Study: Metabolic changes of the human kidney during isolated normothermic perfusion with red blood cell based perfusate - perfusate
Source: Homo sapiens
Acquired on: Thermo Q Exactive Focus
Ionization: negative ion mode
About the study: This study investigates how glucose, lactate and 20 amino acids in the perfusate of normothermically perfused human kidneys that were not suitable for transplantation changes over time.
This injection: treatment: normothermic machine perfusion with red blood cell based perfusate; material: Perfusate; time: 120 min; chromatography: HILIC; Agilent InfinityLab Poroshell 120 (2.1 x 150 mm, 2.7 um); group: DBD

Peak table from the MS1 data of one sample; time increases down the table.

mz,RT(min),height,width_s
299.565,11.11,4.4e4,6
151.026,11.12,3.1e4,34
321.041,11.13,7.7e4,6
291.213,11.14,4.7e4,10
122.033,11.14,4.2e4,5
122.022,11.14,3.2e4,24
175.902,11.14,3.1e4,8
147.030,11.14,1.4e5,14
343.066,11.14,8.5e4,11
184.994,11.14,4.5e4,3
165.013,11.15,2.2e5,12
649.193,11.15,4.6e4,13
142.051,11.15,3.2e4,25
329.193,11.16,3.9e4,8
428.001,11.17,5.9e4,7
583.173,11.17,5.8e4,12
290.947,11.17,5.7e4,9
328.866,11.17,4.2e4,10
329.184,11.17,3.2e4,4
161.045,11.17,2.0e5,16
164.510,11.17,7.8e4,13
273.073,11.18,8.6e4,15
159.114,11.18,4.4e4,14
163.955,11.18,3.0e4,10
91.031,11.18,6.7e4,5
140.986,11.18,5.4e4,5
96.986,11.18,3.9e4,4
465.995,11.19,6.3e4,14
358.142,11.19,6.0e4,8
98.967,11.19,4.4e4,25
331.025,11.20,1.5e5,11
169.976,11.20,3.6e4,12
393.044,11.20,3.4e4,11
472.573,11.20,5.5e4,9
136.991,11.20,4.6e4,84
203.103,11.20,3.6e4,13
425.016,11.21,5.9e4,11
646.256,11.21,4.8e4,11
122.032,11.21,4.5e4,3
244.001,11.21,3.6e4,7
125.900,11.21,3.4e4,5
168.006,11.21,3.0e4,11
329.531,11.21,2.4e5,8
659.066,11.21,1.9e5,8
687.139,11.21,1.8e5,13
337.019,11.21,5.6e4,11
187.072,11.21,3.4e4,25
114.934,11.21,3.2e4,31
366.985,11.21,3.1e4,8
307.554,11.22,2.0e5,13
247.093,11.22,1.3e5,12
721.066,11.22,7.0e4,6
504.994,11.22,5.0e4,12
494.048,11.22,4.7e4,8
131.035,11.22,1.6e5,13
130.948,11.22,1.3e5,16
166.509,11.22,4.0e4,11
212.005,11.22,3.0e4,12
165.009,11.23,8.7e4,13
332.027,11.23,4.7e4,8
423.038,11.24,1.1e5,12
119.070,11.24,5.5e4,11
311.019,11.24,5.3e4,6
92.974,11.24,4.1e4,18
117.056,11.24,4.1e4,51
290.954,11.24,3.1e4,7
217.003,11.25,1.4e5,16
349.098,11.25,7.4e4,59
122.032,11.25,3.4e4,4
96.986,11.25,3.0e4,2
160.061,11.25,7.8e4,10
140.986,11.27,4.8e4,16
186.985,11.27,4.7e4,11
291.213,11.27,3.4e4,3
386.039,11.28,7.4e4,10
175.036,11.30,6.9e4,10
228.876,11.30,4.6e4,26
96.986,11.30,3.4e4,3
187.024,11.30,4.6e4,15
555.153,11.31,6.6e4,25
119.000,11.31,5.1e4,10
580.162,11.31,3.9e4,7
364.055,11.31,3.4e4,31
416.095,11.32,1.7e5,10
100.985,11.32,6.0e4,29
370.061,11.32,3.6e4,12
125.900,11.32,3.3e4,8
487.062,11.32,3.1e4,19
159.077,11.32,6.6e4,10
833.193,11.32,3.7e4,11
461.980,11.33,2.2e5,11
418.031,11.33,1.6e5,11
348.103,11.33,1.3e5,67
270.003,11.33,7.2e4,27
119.070,11.33,5.1e4,5
229.012,11.33,3.8e4,11
288.204,11.33,3.6e4,11
646.184,11.33,3.5e4,12
551.090,11.33,3.3e4,14
615.174,11.33,3.8e4,17
460.081,11.33,3.1e4,25
142.996,11.34,6.8e4,111
122.907,11.35,6.9e4,15
126.056,11.35,6.9e4,13
310.054,11.35,3.4e4,11
171.006,11.35,1.4e5,14
140.917,11.35,9.8e4,14
91.031,11.35,6.2e4,12
119.001,11.36,4.5e4,5
577.152,11.36,3.4e4,9
76.970,11.37,4.9e4,30
861.267,11.38,1.4e5,9
96.976,11.38,9.5e4,23
190.035,11.38,9.4e4,10
566.189,11.38,4.6e4,11
245.015,11.38,4.2e4,27
226.072,11.38,4.1e4,11
180.066,11.38,3.6e4,21
247.990,11.38,3.4e4,11
505.166,11.39,1.4e5,10
566.157,11.39,8.3e4,6
111.000,11.39,6.0e4,186
119.070,11.39,4.4e4,3
525.143,11.39,3.9e4,10
122.032,11.39,3.6e4,7
144.066,11.39,3.1e4,17
287.944,11.39,3.1e4,8
163.025,11.40,2.6e5,30
585.164,11.40,3.9e4,10
122.025,11.40,3.6e4,49
125.024,11.40,3.2e4,15
790.243,11.40,1.2e5,10
142.979,11.40,5.0e4,17
539.138,11.40,4.5e4,7
96.986,11.40,3.7e4,5
287.081,11.41,2.8e5,58
549.166,11.41,5.8e4,10
221.066,11.41,5.6e4,20
316.116,11.41,5.6e4,9
152.035,11.41,4.4e4,50
1007.320,11.41,4.1e4,5
679.122,11.41,3.3e4,10
122.033,11.41,3.0e4,7
95.980,11.42,8.0e4,40
125.900,11.42,3.3e4,4
96.986,11.43,3.3e4,2
110.985,11.43,8.0e4,18
168.990,11.43,4.8e4,13
167.983,11.44,7.8e4,103
159.078,11.44,5.6e4,9
303.083,11.44,5.5e4,8
98.972,11.44,1.5e5,21
331.114,11.44,4.1e4,9
458.070,11.44,3.9e4,10
96.977,11.45,3.5e4,14
214.048,11.46,3.7e4,11
373.065,11.46,6.9e4,7
304.067,11.46,3.4e4,16
168.050,11.47,9.5e4,74
371.082,11.47,5.1e4,18
210.992,11.47,4.8e4,20
601.138,11.47,2.6e5,9
209.030,11.47,8.0e4,18
225.008,11.47,4.0e4,10
386.049,11.49,1.4e5,9
157.005,11.49,6.3e4,195
311.085,11.49,5.9e4,10
271.093,11.50,1.6e5,10
91.031,11.50,4.9e4,2
218.030,11.50,3.3e4,11
189.088,11.51,4.8e4,9
156.001,11.51,2.6e5,207
156.005,11.51,1.1e5,207
244.976,11.51,4.4e4,8
576.190,11.51,3.9e4,9
272.971,11.52,1.4e5,12
158.993,11.52,1.3e5,12
723.198,11.52,7.1e4,11
232.998,11.52,3.9e4,11
389.060,11.53,2.5e5,9
290.088,11.53,2.1e5,10
306.082,11.53,4.2e4,11
210.910,11.53,3.8e4,11
210.028,11.53,3.8e4,10
125.900,11.53,3.7e4,9
272.883,11.53,3.1e4,6
192.911,11.54,3.1e4,8
147.946,11.54,3.0e4,22
140.986,11.54,4.9e4,7
289.033,11.55,3.3e4,10
275.872,11.55,3.0e4,5
175.024,11.56,1.1e5,10
216.928,11.56,9.4e4,6
195.906,11.56,7.8e4,9
204.015,11.56,4.3e4,4
463.066,11.56,4.2e4,6
203.019,11.56,3.3e4,7
254.913,11.56,2.6e5,5
274.872,11.56,2.2e5,5
162.041,11.56,8.0e4,14
314.880,11.56,4.7e4,4
272.876,11.56,4.6e4,6
389.050,11.56,4.5e4,6
439.086,11.56,4.5e4,10
270.877,11.56,4.4e4,7
189.004,11.56,4.2e4,22
446.014,11.56,4.0e4,9
198.893,11.56,4.0e4,6
464.021,11.56,3.2e4,6
252.924,11.56,3.1e4,5
292.923,11.57,1.2e5,5
98.974,11.57,9.8e4,11
246.950,11.57,6.9e4,10
173.072,11.57,4.9e4,39
197.895,11.57,1.8e5,6
238.918,11.57,5.4e4,5
178.884,11.57,4.2e4,7
288.949,11.57,3.6e4,4
167.057,11.58,1.2e5,79
178.951,11.58,1.2e5,5
203.916,11.58,3.9e4,5
258.877,11.58,3.9e4,5
181.900,11.59,5.8e4,5
159.965,11.59,4.1e4,8
175.946,11.59,3.9e4,8
154.014,11.59,3.6e4,22
314.889,11.59,1.3e5,2
228.004,11.59,3.8e4,33
265.147,11.59,3.2e4,10
234.933,11.60,1.7e5,4
386.039,11.60,1.3e5,6
91.031,11.60,4.8e4,6
159.077,11.60,3.3e4,3
392.891,11.60,3.1e4,2
314.899,11.60,1.0e5,6
541.053,11.60,6.2e4,2
96.995,11.60,3.3e4,12
259.022,11.61,1.4e5,15
186.964,11.61,4.3e4,5
370.910,11.62,1.9e5,4
119.070,11.62,4.0e4,4
111.947,11.62,3.5e4,12
158.962,11.63,3.6e4,5
123.902,11.63,1.1e5,58
294.915,11.64,2.1e5,5
546.874,11.64,3.3e4,2
115.004,11.64,8.1e4,15
202.948,11.64,6.6e4,3
449.901,11.64,3.6e4,2
560.019,11.65,8.8e4,4
470.879,11.65,7.0e4,4
234.975,11.66,2.1e5,23
314.889,11.67,1.3e5,5
709.029,11.68,7.6e4,2
124.040,11.68,7.2e4,3
270.908,11.69,1.7e5,3
439.086,11.69,1.1e5,5
260.077,11.69,1.0e5,2
133.014,11.69,2.1e5,9
272.887,11.69,1.4e5,4
274.937,11.69,1.3e5,5
643.323,11.69,1.1e5,2
467.047,11.69,1.1e5,3
839.814,11.69,9.1e4,1
450.901,11.69,8.9e4,3
360.949,11.70,2.6e5,9
201.025,11.70,2.3e5,9
195.935,11.70,2.2e5,4
679.123,11.70,2.2e5,10
289.076,11.70,2.1e5,4
184.985,11.70,1.8e5,3
209.030,11.70,1.4e5,3
584.975,11.70,1.4e5,4
624.859,11.70,2.8e5,7
202.988,11.70,1.8e5,8
161.046,11.70,1.2e5,2
388.876,11.71,1.2e5,5
450.845,11.71,1.1e5,4
294.890,11.71,1.0e5,6
129.055,11.71,2.3e5,28
76.978,11.71,1.8e5,3
759.762,11.71,1.1e5,2
205.035,11.73,2.7e5,14
995.327,11.73,2.6e5,9
839.812,11.73,1.7e5,3
642.824,11.73,1.4e5,5
813.963,11.73,1.2e5,4
118.998,11.73,1.1e5,8
88.040,11.73,9.7e4,2
348.865,11.73,9.6e4,6
366.982,11.73,1.9e5,11
974.272,11.73,1.3e5,4
724.827,11.74,2.3e5,14
357.910,11.74,1.9e5,4
820.370,11.74,1.8e5,2
111.009,11.74,1.5e5,11
615.367,11.74,1.5e5,8
86.974,11.74,2.0e5,10
568.839,11.75,2.1e5,15
350.049,11.75,1.8e5,4
751.833,11.75,1.7e5,6
879.807,11.75,2.7e5,7
625.855,11.75,2.4e5,8
643.324,11.75,1.8e5,2
889.794,11.75,1.6e5,7
555.343,11.76,2.8e5,6
731.304,11.76,1.3e5,6
354.928,11.76,1.0e5,3
879.306,11.77,2.1e5,6
819.870,11.77,2.0e5,8
727.791,11.77,1.1e5,5
626.837,11.77,2.4e5,11
161.045,11.77,1.2e5,3
555.843,11.77,1.2e5,4
199.957,11.78,2.1e5,19
467.361,11.78,2.0e5,8
730.805,11.78,1.5e5,3
731.892,11.78,1.5e5,6
93.981,11.78,1.4e5,15
584.798,11.79,1.7e5,7
711.359,11.79,1.6e5,2
353.927,11.80,2.6e5,12
121.039,11.80,2.3e5,154
974.273,11.80,1.3e5,8
584.975,11.80,1.5e5,9
252.943,11.80,1.4e5,1
820.370,11.80,1.2e5,5
85.029,11.80,8.4e4,2
76.979,11.81,2.8e5,4
639.006,11.81,2.4e5,21
193.026,11.81,2.3e5,4
570.800,11.81,1.9e5,10
149.009,11.81,1.8e5,17
70.419,11.81,1.2e5,13
79.966,11.81,1.1e5,3
548.844,11.81,2.2e5,6
138.013,11.81,8.3e4,2
393.877,11.82,2.1e5,17
935.892,11.82,1.5e5,10
252.943,11.82,1.3e5,3
732.391,11.82,1.3e5,7
713.836,11.82,2.7e5,9
348.865,11.82,9.8e4,8
294.890,11.82,9.8e4,3
813.963,11.83,1.6e5,8
801.815,11.83,2.6e5,5
88.040,11.83,8.0e4,2
714.818,11.84,1.7e5,6
467.047,11.84,1.3e5,7
214.070,11.84,1.8e5,11
403.832,11.85,1.9e5,18
446.027,11.85,1.4e5,5
117.019,11.85,1.2e5,4
394.872,11.85,1.2e5,6
554.843,11.85,1.5e5,6
235.923,11.85,1.2e5,8
585.972,11.85,1.1e5,4
394.836,11.86,2.3e5,8
161.045,11.86,1.1e5,11
354.927,11.86,9.5e4,2
272.887,11.86,2.1e5,7
177.964,11.87,1.6e5,6
465.041,11.87,1.2e5,6
227.201,11.87,1.1e5,3
290.107,11.87,7.5e4,3
320.062,11.87,2.6e5,7
819.870,11.87,1.7e5,3
166.975,11.87,1.4e5,9
436.884,11.87,9.3e4,5
195.935,11.88,2.6e5,7
534.870,11.88,2.1e5,17
268.938,11.88,1.2e5,8
388.867,11.88,1.0e5,5
160.893,11.88,8.0e4,2
135.971,11.88,1.9e5,33
907.851,11.88,7.7e4,4
252.944,11.89,1.3e5,12
294.890,11.89,1.1e5,6
76.979,11.89,2.0e5,8
193.026,11.89,1.5e5,6
313.355,11.89,1.1e5,8
186.930,11.90,9.3e4,3
162.893,11.91,1.8e5,13
412.847,11.91,1.2e5,12
351.100,11.91,2.4e5,4
538.857,11.91,1.1e5,2
378.912,11.91,8.4e4,10
201.412,11.92,1.8e5,8
159.893,11.92,1.5e5,8
302.836,11.93,8.1e4,10
360.957,11.93,6.8e4,3
129.092,11.93,6.7e4,1
201.026,11.93,1.4e5,24
217.002,11.93,1.2e5,21
171.139,11.93,1.1e5,9
366.044,11.93,8.0e4,5
299.836,11.93,7.8e4,4
624.859,11.93,7.3e4,2
294.998,11.94,7.4e4,7
115.003,11.94,7.0e4,6
